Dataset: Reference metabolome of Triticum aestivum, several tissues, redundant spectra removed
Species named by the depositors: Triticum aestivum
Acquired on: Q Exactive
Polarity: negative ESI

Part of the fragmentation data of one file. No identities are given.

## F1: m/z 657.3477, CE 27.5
|| Ion m/z || RelativeIntensity ||
|| 59.0138 || 100 ||
|| 141.0170 || 37 ||

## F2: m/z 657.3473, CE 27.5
|| Ion m/z || RelativeIntensity ||
|| 59.0139 || 100 ||
|| 141.0169 || 38 ||

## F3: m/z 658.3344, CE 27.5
|| Ion m/z || RelativeIntensity ||
|| 59.0138 || 100 ||
|| 78.9591 || 5 ||
|| 141.0170 || 43 ||

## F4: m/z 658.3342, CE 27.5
|| Ion m/z || RelativeIntensity ||
|| 59.0138 || 100 ||
|| 141.0170 || 45 ||

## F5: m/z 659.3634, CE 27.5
|| Ion m/z || RelativeIntensity ||
|| 59.0139 || 100 ||
|| 141.0169 || 38 ||

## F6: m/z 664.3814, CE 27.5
|| Ion m/z || RelativeIntensity ||
|| 59.0138 || 100 ||
|| 141.0169 || 45 ||
|| 283.2638 || 4 ||

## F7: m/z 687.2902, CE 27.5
|| Ion m/z || RelativeIntensity ||
|| 96.9600 || 100 ||

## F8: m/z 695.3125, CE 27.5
|| Ion m/z || RelativeIntensity ||
|| 59.0138 || 100 ||
|| 78.9589 || 5 ||
|| 695.3123 || 23 ||

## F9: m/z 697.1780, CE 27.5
|| Ion m/z || RelativeIntensity ||
|| 59.0139 || 100 ||

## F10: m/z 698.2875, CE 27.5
|| Ion m/z || RelativeIntensity ||
|| 59.0139 || 6 ||
|| 61.9883 || 100 ||

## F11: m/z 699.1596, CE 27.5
|| Ion m/z || RelativeIntensity ||
|| 99.9257 || 9 ||
|| 116.9285 || 100 ||

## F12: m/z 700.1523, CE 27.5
|| Ion m/z || RelativeIntensity ||
|| 61.9883 || 100 ||

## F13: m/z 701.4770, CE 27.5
|| Ion m/z || RelativeIntensity ||
|| 61.9884 || 80 ||
|| 78.9590 || 74 ||
|| 82.9282 || 16 ||
|| 99.9262 || 27 ||
|| 116.9285 || 36 ||
|| 140.9052 || 21 ||
|| 152.9962 || 35 ||
|| 183.9063 || 19 ||
|| 255.2336 || 100 ||
|| 270.0831 || 21 ||

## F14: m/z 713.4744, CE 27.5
|| Ion m/z || RelativeIntensity ||
|| 83.0502 || 1 ||
|| 92.1174 || 1 ||
|| 225.1606 || 1 ||
|| 677.4966 || 3 ||
|| 713.4744 || 100 ||

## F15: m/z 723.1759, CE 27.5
|| Ion m/z || RelativeIntensity ||
|| 78.9590 || 78 ||
|| 96.9600 || 94 ||
|| 96.9695 || 100 ||

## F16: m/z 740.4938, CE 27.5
|| Ion m/z || RelativeIntensity ||
|| 61.9883 || 100 ||
|| 680.5065 || 6 ||

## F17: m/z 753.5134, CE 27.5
|| Ion m/z || RelativeIntensity ||
|| 75.0087 || 100 ||
|| 677.4991 || 7 ||

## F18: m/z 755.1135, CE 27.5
|| Ion m/z || RelativeIntensity ||
|| 99.9258 || 7 ||
|| 116.9285 || 100 ||

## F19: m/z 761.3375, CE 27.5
|| Ion m/z || RelativeIntensity ||
|| 82.9541 || 100 ||

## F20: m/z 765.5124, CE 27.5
|| Ion m/z || RelativeIntensity ||
|| 84.9511 || 5 ||
|| 87.0087 || 100 ||

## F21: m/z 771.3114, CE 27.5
|| Ion m/z || RelativeIntensity ||
|| 99.9257 || 7 ||
|| 116.9285 || 100 ||

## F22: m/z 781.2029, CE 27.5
|| Ion m/z || RelativeIntensity ||
|| 78.9590 || 43 ||
|| 96.9696 || 100 ||
|| 439.0862 || 25 ||

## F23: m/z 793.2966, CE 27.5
|| Ion m/z || RelativeIntensity ||
|| 99.9257 || 7 ||
|| 116.9285 || 100 ||

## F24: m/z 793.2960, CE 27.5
|| Ion m/z || RelativeIntensity ||
|| 99.9257 || 7 ||
|| 116.9285 || 100 ||

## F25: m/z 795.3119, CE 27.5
|| Ion m/z || RelativeIntensity ||
|| 99.9257 || 8 ||
|| 116.9284 || 100 ||

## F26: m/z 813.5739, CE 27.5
|| Ion m/z || RelativeIntensity ||
|| 183.1389 || 36 ||
|| 279.2327 || 12 ||
|| 297.2436 || 100 ||

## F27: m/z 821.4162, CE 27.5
|| Ion m/z || RelativeIntensity ||
|| 59.0138 || 100 ||
|| 141.0169 || 34 ||
|| 281.2490 || 11 ||
|| 397.1352 || 8 ||
|| 701.3666 || 6 ||

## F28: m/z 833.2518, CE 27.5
|| Ion m/z || RelativeIntensity ||
|| 298.0482 || 9 ||
|| 311.0564 || 7 ||
|| 312.0638 || 9 ||
|| 313.0717 || 11 ||
|| 339.0519 || 12 ||
|| 369.0618 || 48 ||
|| 399.0723 || 40 ||
|| 429.0829 || 9 ||
|| 489.1046 || 11 ||
|| 579.1361 || 100 ||

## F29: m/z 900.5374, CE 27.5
|| Ion m/z || RelativeIntensity ||
|| 78.9589 || 20 ||
|| 110.9852 || 5 ||
|| 140.0118 || 6 ||
|| 167.0112 || 5 ||
|| 196.0379 || 9 ||
|| 255.2329 || 100 ||
|| 279.2327 || 46 ||
|| 447.2521 || 23 ||
|| 452.2784 || 53 ||

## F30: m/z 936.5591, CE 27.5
|| Ion m/z || RelativeIntensity ||
|| 78.9590 || 13 ||
|| 152.9958 || 30 ||
|| 255.2330 || 100 ||
|| 483.2733 || 60 ||
